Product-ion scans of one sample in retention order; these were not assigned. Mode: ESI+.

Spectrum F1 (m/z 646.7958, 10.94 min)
99.082 <26> / 115.076 <29> / 117.092 <70> / 157.107 <28> / 174.073 <21> / 175.134 <50> / 186.126 <39> / 203.093 <21> / 233.175 <23> / 290.156 <18> / 313.202 <32> / 331.211 <46> / 337.107 <57> / 342.221 <25> / 351.228 <27> / 371.243 <22> / 380.249 <38> / 389.252 <96> / 390.260 <22> / 409.270 <54> / 438.291 <70> / 438.790 <29> / 447.296 <100> / 448.303 <27> / 467.313 <49> / 467.813 <23> / 496.332 <50> / 496.834 <29> / 505.337 <89> / 525.356 <32> / 554.376 <23> / 563.379 <80> / 564.380 <26> / 619.405 <19> / 621.421 <77> / 622.429 <29>

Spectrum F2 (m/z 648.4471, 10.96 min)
99.081 <2> / 115.077 <3> / 117.092 <7> / 174.072 <3> / 175.134 <5> / 186.126 <5> / 203.095 <3> / 233.176 <3> / 307.108 <2> / 313.201 <4> / 331.211 <4> / 337.108 <8> / 351.228 <4> / 371.245 <4> / 380.251 <7> / 389.252 <9> / 409.269 <8> / 409.771 <3> / 429.286 <3> / 438.290 <8> / 438.794 <3> / 447.294 <11> / 448.299 <3> / 467.313 <6> / 467.813 <3> / 496.336 <5> / 496.835 <3> / 505.340 <9> / 506.338 <3> / 525.353 <4> / 525.858 <3> / 563.378 <10> / 564.383 <3> / 621.422 <10> / 622.429 <4> / 648.447 <100>

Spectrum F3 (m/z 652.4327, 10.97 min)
115.076 <6> / 117.091 <7> / 155.080 <11> / 174.075 <21> / 175.072 <11> / 203.096 <14> / 207.017 <7> / 209.033 <10> / 232.115 <18> / 233.115 <6> / 247.050 <15> / 249.064 <17> / 251.061 <10> / 261.138 <14> / 290.157 <7> / 291.158 <6> / 305.093 <6> / 307.106 <13> / 337.106 <66> / 338.110 <18> / 365.146 <13> / 367.144 <6> / 423.191 <10> / 447.296 <7> / 481.235 <10> / 505.339 <7> / 539.273 <12> / 563.380 <15> / 597.320 <11> / 621.420 <13> / 648.447 <18> / 648.697 <6> / 648.782 <100> / 649.115 <95> / 649.450 <54> / 649.786 <16>

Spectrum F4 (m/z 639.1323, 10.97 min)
87.046 <20> / 99.080 <18> / 108.087 <30> / 115.077 <41> / 117.092 <100> / 157.107 <27> / 157.123 <33> / 175.135 <74> / 186.126 <49> / 233.175 <36> / 313.202 <24> / 331.211 <33> / 351.227 <31> / 371.245 <31> / 380.248 <55> / 380.748 <19> / 389.254 <77> / 408.258 <19> / 409.272 <64> / 409.773 <19> / 438.288 <60> / 438.793 <32> / 447.296 <98> / 448.297 <30> / 467.311 <68> / 467.815 <18> / 496.333 <43> / 496.838 <28> / 505.339 <70> / 525.349 <23> / 554.378 <20> / 563.376 <51> / 583.395 <17> / 603.415 <21> / 621.421 <51> / 622.426 <22>

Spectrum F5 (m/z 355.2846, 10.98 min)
105.034 <10> / 115.965 <6> / 149.060 <6> / 226.985 <5> / 265.002 <4> / 353.266 <6> / 355.286 <100>

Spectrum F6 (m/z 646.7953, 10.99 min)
99.082 <21> / 115.077 <23> / 117.092 <63> / 157.106 <20> / 157.123 <17> / 175.135 <48> / 186.126 <26> / 203.094 <18> / 233.177 <30> / 313.200 <25> / 331.211 <33> / 337.107 <27> / 351.228 <27> / 371.242 <23> / 380.249 <35> / 389.253 <84> / 390.257 <16> / 409.270 <54> / 409.773 <30> / 438.290 <53> / 438.792 <29> / 447.295 <100> / 448.300 <25> / 467.312 <57> / 467.816 <25> / 496.331 <39> / 496.837 <23> / 503.323 <18> / 505.338 <82> / 506.340 <21> / 525.356 <31> / 554.375 <21> / 563.378 <75> / 564.387 <29> / 621.421 <82> / 622.425 <26>

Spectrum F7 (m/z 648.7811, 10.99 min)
99.083 <3> / 117.093 <9> / 157.105 <4> / 157.122 <4> / 175.135 <6> / 186.125 <5> / 203.094 <4> / 232.116 <5> / 233.177 <4> / 313.202 <6> / 331.210 <5> / 337.108 <13> / 351.227 <6> / 371.242 <5> / 380.249 <8> / 380.750 <3> / 389.253 <14> / 409.270 <11> / 409.774 <5> / 438.292 <14> / 438.792 <5> / 447.296 <17> / 448.298 <4> / 467.312 <11> / 467.812 <5> / 496.335 <8> / 496.836 <5> / 505.339 <14> / 506.345 <4> / 525.355 <4> / 525.856 <4> / 554.373 <3> / 563.379 <12> / 621.422 <13> / 622.426 <4> / 648.783 <100>

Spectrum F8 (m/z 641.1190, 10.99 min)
87.045 <17> / 99.082 <25> / 108.088 <30> / 115.076 <37> / 117.092 <69> / 157.105 <26> / 157.123 <30> / 175.135 <63> / 186.126 <28> / 233.178 <34> / 255.162 <16> / 313.200 <31> / 331.212 <28> / 351.225 <22> / 371.244 <25> / 380.249 <43> / 389.253 <92> / 409.272 <61> / 409.772 <29> / 438.291 <53> / 438.794 <23> / 447.296 <100> / 448.298 <22> / 467.312 <53> / 467.814 <27> / 487.331 <16> / 496.332 <33> / 496.838 <23> / 505.338 <100> / 506.337 <25> / 525.349 <23> / 525.856 <17> / 561.368 <16> / 563.380 <68> / 621.422 <59> / 622.424 <19>

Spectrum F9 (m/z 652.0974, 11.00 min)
155.081 <5> / 174.074 <10> / 203.094 <6> / 232.115 <5> / 249.064 <5> / 261.139 <5> / 307.106 <5> / 337.106 <19> / 338.112 <4> / 365.150 <5> / 505.336 <5> / 539.272 <6> / 563.379 <5> / 621.424 <7> / 648.112 <7> / 648.448 <72> / 648.780 <100> / 649.116 <56> / 649.450 <18> / 649.784 <7>

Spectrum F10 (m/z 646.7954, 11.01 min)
99.082 <25> / 115.076 <21> / 117.092 <68> / 157.106 <21> / 157.124 <20> / 175.135 <47> / 186.126 <32> / 215.146 <17> / 233.176 <29> / 313.201 <27> / 331.212 <26> / 337.107 <25> / 351.225 <25> / 371.243 <26> / 380.249 <45> / 380.751 <16> / 389.255 <84> / 409.270 <66> / 409.774 <27> / 438.292 <58> / 438.791 <35> / 447.295 <100> / 448.298 <24> / 467.313 <58> / 467.814 <26> / 496.333 <46> / 496.837 <19> / 505.338 <90> / 506.343 <22> / 525.354 <31> / 525.857 <21> / 554.376 <22> / 563.378 <82> / 564.385 <24> / 621.423 <81> / 622.426 <27>

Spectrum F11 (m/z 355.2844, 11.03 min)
115.963 <15> / 265.002 <6> / 285.027 <7> / 355.284 <100>

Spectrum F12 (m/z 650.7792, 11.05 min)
337.107 <6> / 648.112 <78> / 648.447 <100> / 648.782 <59> / 649.116 <25>

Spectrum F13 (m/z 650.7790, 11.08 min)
337.106 <7> / 648.112 <83> / 648.447 <100> / 648.781 <63> / 649.114 <27>

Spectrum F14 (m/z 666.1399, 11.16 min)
81.034 <20> / 87.045 <27> / 115.076 <43> / 117.091 <57> / 157.104 <24> / 157.125 <34> / 175.135 <58> / 233.177 <29> / 313.200 <28> / 331.209 <20> / 351.231 <24> / 351.729 <22> / 365.139 <48> / 380.250 <49> / 380.752 <25> / 389.253 <56> / 408.260 <31> / 409.269 <63> / 409.770 <22> / 438.293 <45> / 438.791 <29> / 445.280 <28> / 447.297 <100> / 448.299 <22> / 467.312 <50> / 496.335 <55> / 505.335 <86> / 506.337 <20> / 525.353 <22> / 554.377 <23> / 561.357 <30> / 563.378 <82> / 619.405 <21> / 621.426 <59> / 622.423 <25> / 663.466 <48>

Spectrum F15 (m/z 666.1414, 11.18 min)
99.082 <29> / 115.077 <26> / 117.091 <53> / 157.106 <32> / 157.121 <26> / 174.073 <30> / 175.135 <47> / 186.125 <39> / 233.178 <28> / 313.202 <38> / 351.227 <30> / 365.139 <27> / 371.243 <26> / 380.249 <42> / 389.254 <71> / 409.269 <61> / 409.775 <30> / 438.292 <64> / 438.793 <31> / 445.279 <37> / 447.296 <100> / 467.312 <75> / 467.812 <20> / 496.335 <52> / 503.319 <32> / 505.335 <81> / 506.347 <21> / 525.356 <28> / 563.380 <61> / 564.385 <26> / 603.407 <22> / 621.423 <77> / 622.426 <28> / 663.462 <45> / 664.471 <25>

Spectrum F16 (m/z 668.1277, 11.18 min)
99.084 <5> / 115.077 <8> / 117.092 <12> / 157.107 <5> / 157.124 <6> / 175.133 <7> / 186.126 <9> / 203.097 <6> / 232.118 <6> / 331.211 <7> / 342.223 <7> / 351.227 <6> / 380.250 <13> / 389.252 <13> / 390.253 <6> / 409.273 <15> / 409.769 <7> / 438.292 <15> / 438.793 <5> / 445.276 <5> / 447.294 <18> / 448.296 <6> / 467.313 <16> / 496.333 <15> / 496.833 <5> / 503.324 <5> / 505.339 <17> / 525.353 <9> / 554.376 <6> / 561.363 <6> / 563.382 <17> / 564.381 <6> / 621.422 <20> / 622.428 <6> / 665.443 <6> / 668.129 <100>

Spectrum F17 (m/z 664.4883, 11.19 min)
87.046 <23> / 99.081 <41> / 115.076 <52> / 117.092 <98> / 157.103 <33> / 157.124 <22> / 175.135 <72> / 186.126 <41> / 233.177 <35> / 313.201 <30> / 331.212 <39> / 351.223 <26> / 371.240 <30> / 380.249 <53> / 380.746 <23> / 387.235 <23> / 389.253 <82> / 409.271 <45> / 409.773 <31> / 438.290 <84> / 438.791 <34> / 445.280 <22> / 447.295 <95> / 467.311 <71> / 467.811 <28> / 496.334 <48> / 496.835 <32> / 503.324 <32> / 505.337 <91> / 506.338 <24> / 525.353 <34> / 525.860 <26> / 554.375 <33> / 563.376 <88> / 621.422 <100> / 622.429 <40>

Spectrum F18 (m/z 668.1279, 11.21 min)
117.093 <10> / 157.104 <4> / 157.125 <4> / 174.075 <4> / 175.134 <8> / 186.126 <6> / 203.094 <4> / 233.176 <5> / 313.201 <6> / 331.210 <4> / 351.229 <5> / 365.141 <4> / 371.243 <4> / 380.250 <12> / 389.255 <13> / 400.267 <4> / 409.270 <12> / 409.771 <5> / 438.293 <15> / 438.791 <6> / 445.282 <4> / 447.296 <16> / 448.300 <4> / 467.312 <12> / 467.815 <8> / 496.332 <10> / 496.832 <4> / 505.336 <13> / 525.355 <7> / 554.370 <4> / 563.379 <14> / 564.383 <6> / 583.395 <4> / 621.421 <14> / 622.426 <6> / 668.129 <100>

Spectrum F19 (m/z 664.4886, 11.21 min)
99.081 <23> / 115.076 <38> / 117.092 <70> / 157.104 <32> / 157.124 <34> / 175.134 <61> / 186.125 <39> / 233.176 <35> / 313.201 <36> / 331.211 <28> / 342.222 <17> / 351.228 <31> / 371.244 <30> / 380.248 <40> / 380.752 <20> / 389.253 <80> / 409.270 <68> / 409.770 <31> / 438.291 <55> / 438.791 <27> / 445.281 <21> / 447.294 <100> / 448.296 <21> / 467.311 <52> / 467.814 <34> / 496.334 <44> / 496.833 <34> / 505.336 <93> / 506.339 <19> / 525.352 <44> / 525.854 <21> / 554.375 <20> / 561.361 <20> / 563.381 <82> / 621.421 <92> / 622.425 <21>

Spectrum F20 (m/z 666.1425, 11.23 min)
99.082 <21> / 115.076 <24> / 117.092 <71> / 157.106 <27> / 157.123 <20> / 175.134 <58> / 186.126 <37> / 233.176 <33> / 273.188 <22> / 313.201 <33> / 331.213 <22> / 351.227 <34> / 371.245 <27> / 380.248 <52> / 380.753 <19> / 389.253 <83> / 409.269 <63> / 409.772 <31> / 438.291 <57> / 438.792 <31> / 447.297 <96> / 448.299 <20> / 467.312 <69> / 467.817 <22> / 496.334 <50> / 496.836 <29> / 505.337 <100> / 506.341 <23> / 525.352 <30> / 525.857 <22> / 554.377 <21> / 563.377 <90> / 564.383 <29> / 621.421 <83> / 622.425 <38> / 663.472 <20>

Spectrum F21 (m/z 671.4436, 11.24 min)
174.073 <5> / 203.094 <4> / 232.116 <5> / 667.460 <6> / 667.794 <79> / 668.130 <100> / 668.464 <55> / 668.796 <22> / 669.132 <7>

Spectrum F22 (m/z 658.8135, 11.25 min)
99.082 <33> / 108.087 <19> / 115.077 <24> / 117.092 <91> / 157.105 <21> / 157.124 <34> / 175.135 <80> / 186.126 <46> / 215.146 <20> / 233.176 <49> / 291.218 <22> / 313.201 <45> / 331.214 <33> / 351.228 <32> / 371.239 <30> / 380.249 <49> / 389.252 <83> / 408.263 <20> / 409.269 <79> / 409.772 <32> / 438.291 <62> / 438.793 <49> / 447.295 <100> / 467.312 <76> / 467.817 <35> / 496.334 <49> / 496.836 <20> / 505.335 <74> / 506.344 <27> / 525.353 <31> / 525.857 <24> / 554.377 <30> / 561.370 <19> / 563.379 <63> / 621.420 <55> / 622.424 <31>

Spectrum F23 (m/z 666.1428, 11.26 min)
99.082 <22> / 115.077 <21> / 117.092 <59> / 157.106 <30> / 157.124 <20> / 175.135 <49> / 186.126 <42> / 233.176 <24> / 313.200 <40> / 331.211 <26> / 342.221 <19> / 351.228 <29> / 371.242 <22> / 380.250 <45> / 380.750 <20> / 389.254 <71> / 390.257 <20> / 409.269 <57> / 409.770 <30> / 438.290 <59> / 438.792 <25> / 447.296 <100> / 448.301 <23> / 467.311 <56> / 467.814 <31> / 496.334 <43> / 496.835 <24> / 505.338 <79> / 506.341 <20> / 525.352 <35> / 525.858 <24> / 554.376 <19> / 563.380 <76> / 564.382 <24> / 621.424 <87> / 622.426 <32>

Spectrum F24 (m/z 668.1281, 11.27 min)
99.081 <4> / 117.092 <9> / 157.106 <5> / 175.134 <8> / 186.125 <6> / 215.148 <3> / 233.175 <4> / 313.202 <5> / 322.207 <3> / 331.211 <5> / 351.228 <6> / 371.243 <4> / 380.249 <11> / 380.750 <3> / 389.253 <13> / 409.270 <11> / 409.772 <5> / 438.291 <13> / 438.794 <5> / 447.296 <15> / 448.298 <4> / 467.312 <11> / 467.816 <5> / 496.333 <8> / 496.837 <5> / 505.336 <14> / 506.343 <5> / 525.353 <7> / 525.856 <4> / 554.379 <5> / 563.380 <12> / 564.382 <4> / 583.392 <3> / 621.422 <13> / 622.425 <5> / 668.128 <100>

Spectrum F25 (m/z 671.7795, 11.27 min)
174.074 <10> / 203.094 <8> / 209.031 <4> / 232.117 <7> / 247.050 <5> / 249.064 <8> / 261.137 <4> / 290.158 <4> / 307.104 <4> / 309.102 <4> / 423.189 <8> / 505.340 <6> / 539.274 <5> / 563.383 <6> / 621.425 <8> / 655.359 <6> / 667.797 <15> / 668.129 <100> / 668.462 <81> / 668.797 <44> / 669.131 <12> / 669.466 <4>

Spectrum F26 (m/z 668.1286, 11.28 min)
99.082 <3> / 117.092 <9> / 157.105 <4> / 157.123 <4> / 175.135 <7> / 186.126 <5> / 233.176 <4> / 313.199 <5> / 331.211 <5> / 342.221 <3> / 351.228 <6> / 371.242 <4> / 380.249 <9> / 380.750 <4> / 389.254 <12> / 390.257 <3> / 409.270 <11> / 409.772 <5> / 438.290 <15> / 438.793 <5> / 447.296 <17> / 448.299 <4> / 467.314 <11> / 467.814 <6> / 496.334 <9> / 496.835 <5> / 505.338 <12> / 506.341 <4> / 525.357 <6> / 525.855 <3> / 554.376 <4> / 563.380 <12> / 564.382 <4> / 621.421 <13> / 622.424 <5> / 668.130 <100>

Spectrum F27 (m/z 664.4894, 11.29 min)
99.082 <21> / 115.076 <16> / 117.092 <59> / 157.105 <17> / 157.124 <26> / 175.134 <48> / 186.126 <35> / 233.176 <28> / 313.202 <26> / 331.211 <24> / 342.222 <18> / 351.227 <34> / 371.242 <27> / 380.248 <55> / 380.751 <16> / 389.254 <65> / 409.270 <58> / 409.770 <33> / 429.284 <16> / 438.290 <71> / 438.793 <32> / 447.295 <100> / 448.299 <21> / 467.311 <57> / 467.814 <28> / 496.334 <46> / 496.836 <26> / 505.337 <83> / 506.339 <23> / 525.353 <37> / 525.855 <21> / 554.374 <21> / 563.379 <71> / 564.381 <20> / 621.421 <72> / 622.428 <27>

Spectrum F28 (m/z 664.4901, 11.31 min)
99.082 <27> / 115.077 <19> / 117.092 <70> / 157.105 <25> / 157.123 <20> / 175.135 <51> / 186.126 <37> / 215.148 <18> / 233.176 <27> / 313.202 <29> / 331.213 <26> / 342.222 <18> / 351.227 <29> / 371.244 <27> / 380.249 <50> / 380.750 <20> / 389.253 <83> / 390.257 <18> / 409.269 <65> / 409.772 <31> / 438.291 <67> / 438.793 <37> / 447.295 <100> / 448.298 <23> / 467.312 <60> / 467.812 <34> / 496.334 <50> / 496.835 <26> / 505.335 <83> / 506.341 <23> / 525.355 <31> / 525.854 <20> / 554.375 <19> / 563.378 <68> / 621.421 <83> / 622.427 <25>

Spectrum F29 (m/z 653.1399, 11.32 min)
87.045 <15> / 99.081 <5> / 108.087 <32> / 115.077 <15> / 117.091 <24> / 137.108 <13> / 157.124 <13> / 166.130 <12> / 173.120 <4> / 175.134 <21> / 186.125 <6> / 233.176 <18> / 291.220 <4> / 337.107 <100> / 338.110 <16> / 371.244 <5> / 389.255 <11> / 447.293 <10> / 505.337 <11> / 506.336 <6> / 563.382 <13> / 621.425 <11>

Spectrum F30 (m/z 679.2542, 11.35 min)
337.107 <49> / 338.109 <10> / 365.138 <100> / 366.141 <20> / 495.269 <8> / 551.331 <9> / 607.395 <13> / 608.395 <6> / 663.465 <8> / 677.126 <5> / 677.461 <6>

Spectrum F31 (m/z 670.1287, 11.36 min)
667.460 <78> / 667.794 <100> / 668.128 <62> / 668.462 <30>

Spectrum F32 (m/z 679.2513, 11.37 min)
337.108 <44> / 338.109 <11> / 365.139 <100> / 366.141 <21> / 495.269 <16> / 496.274 <5> / 551.330 <18> / 552.332 <7> / 607.390 <22> / 608.399 <8> / 663.460 <13> / 664.466 <6> / 677.128 <7> / 677.455 <5>

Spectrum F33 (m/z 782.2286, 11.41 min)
99.082 <32> / 108.086 <38> / 115.077 <35> / 117.092 <98> / 157.106 <31> / 157.125 <48> / 175.135 <83> / 186.124 <51> / 233.176 <53> / 248.168 <27> / 302.208 <29> / 313.199 <39> / 380.247 <51> / 389.250 <64> / 409.271 <79> / 409.775 <30> / 438.292 <96> / 438.789 <57> / 447.295 <62> / 467.312 <100> / 467.814 <44> / 496.334 <61> / 496.834 <52> / 505.335 <84> / 525.358 <74> / 525.859 <28> / 554.371 <55> / 554.875 <53> / 563.381 <68> / 583.395 <36> / 583.899 <30> / 612.418 <36> / 621.419 <40> / 641.437 <26> / 679.464 <57> / 737.503 <57>

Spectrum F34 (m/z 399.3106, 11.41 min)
115.964 <21> / 116.973 <6> / 117.961 <11> / 126.967 <4> / 133.976 <11> / 135.972 <4> / 149.985 <5> / 189.009 <4> / 248.069 <4> / 352.675 <4> / 399.311 <100>

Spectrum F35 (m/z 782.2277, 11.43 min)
87.045 <31> / 99.082 <45> / 108.088 <32> / 117.091 <100> / 157.104 <45> / 157.125 <36> / 175.134 <79> / 186.126 <56> / 215.147 <30> / 233.176 <70> / 273.191 <42> / 380.248 <71> / 389.250 <49> / 409.270 <88> / 409.773 <38> / 438.292 <78> / 438.791 <42> / 447.295 <99> / 467.314 <75> / 467.814 <64> / 496.331 <89> / 496.835 <58> / 505.337 <91> / 506.345 <31> / 525.352 <91> / 525.858 <57> / 554.379 <64> / 554.878 <62> / 563.378 <61> / 583.390 <61> / 612.414 <35> / 621.423 <68> / 679.461 <71> / 680.468 <38> / 737.499 <59> / 738.509 <31>

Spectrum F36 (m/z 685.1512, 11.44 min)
99.082 <25> / 115.076 <46> / 117.091 <45> / 157.106 <34> / 174.075 <23> / 175.136 <50> / 185.117 <33> / 186.127 <29> / 203.093 <25> / 233.174 <36> / 351.227 <32> / 379.239 <25> / 387.238 <34> / 389.257 <56> / 408.260 <27> / 409.270 <38> / 438.292 <94> / 438.795 <25> / 445.276 <46> / 447.294 <100> / 448.297 <30> / 466.310 <30> / 467.311 <70> / 467.810 <36> / 496.337 <33> / 503.314 <27> / 505.337 <93> / 506.340 <29> / 525.359 <37> / 525.857 <26> / 554.373 <23> / 561.364 <47> / 563.376 <54> / 621.417 <53> / 679.460 <81> / 680.463 <27>

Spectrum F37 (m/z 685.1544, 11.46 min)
87.046 <23> / 99.082 <45> / 115.077 <54> / 117.092 <68> / 157.126 <23> / 175.134 <70> / 233.177 <33> / 313.202 <28> / 331.210 <26> / 351.226 <32> / 379.240 <31> / 380.248 <43> / 389.253 <55> / 409.268 <55> / 409.770 <34> / 429.281 <29> / 438.291 <56> / 438.789 <39> / 445.281 <34> / 447.296 <95> / 467.311 <42> / 467.812 <23> / 496.333 <60> / 503.325 <25> / 505.336 <76> / 524.347 <27> / 525.349 <50> / 561.366 <27> / 563.378 <69> / 564.381 <28> / 612.415 <23> / 619.404 <24> / 621.423 <100> / 622.420 <31> / 677.450 <36> / 679.466 <81>

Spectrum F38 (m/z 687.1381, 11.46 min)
115.077 <5> / 117.093 <5> / 157.106 <3> / 175.134 <4> / 186.126 <5> / 203.094 <3> / 233.175 <5> / 313.201 <3> / 351.225 <3> / 380.249 <6> / 389.259 <7> / 409.269 <9> / 409.771 <5> / 438.289 <8> / 438.792 <4> / 445.278 <5> / 447.294 <9> / 448.298 <4> / 466.300 <3> / 467.314 <8> / 467.815 <3> / 496.333 <6> / 496.844 <4> / 505.336 <9> / 525.356 <6> / 525.861 <3> / 554.372 <3> / 554.875 <3> / 563.376 <6> / 564.386 <3> / 621.426 <8> / 622.433 <4> / 679.462 <11> / 680.462 <3> / 685.440 <6> / 687.141 <100>

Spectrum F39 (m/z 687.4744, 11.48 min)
99.082 <5> / 115.077 <5> / 117.092 <6> / 157.104 <8> / 175.134 <10> / 186.123 <6> / 313.202 <6> / 331.211 <5> / 351.229 <5> / 371.242 <5> / 380.249 <12> / 380.751 <5> / 389.254 <16> / 409.268 <16> / 409.773 <7> / 438.292 <16> / 438.789 <6> / 447.295 <19> / 448.302 <4> / 467.309 <16> / 467.814 <9> / 496.333 <13> / 496.834 <8> / 505.335 <11> / 506.342 <5> / 525.354 <8> / 554.373 <7> / 554.877 <5> / 563.382 <12> / 603.409 <5> / 621.420 <16> / 622.421 <5> / 679.466 <12> / 680.467 <7> / 685.437 <8> / 687.476 <100>

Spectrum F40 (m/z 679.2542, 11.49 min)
99.082 <5> / 115.078 <5> / 117.092 <14> / 175.134 <8> / 233.176 <5> / 337.106 <43> / 338.110 <8> / 365.138 <100> / 366.141 <18> / 389.253 <9> / 409.274 <4> / 438.291 <8> / 445.275 <5> / 447.292 <9> / 467.310 <5> / 505.336 <11> / 563.379 <6> / 621.418 <4> / 676.792 <11> / 677.128 <12> / 677.457 <9>

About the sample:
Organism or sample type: Homo sapiens
Acquired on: maXis
Preparation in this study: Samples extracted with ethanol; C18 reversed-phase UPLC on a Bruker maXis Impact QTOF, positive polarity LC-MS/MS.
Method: C18 RP-UPLC maXis Impact positive mode
Clinical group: healthy late preterm infant
Material: oral cavity swab
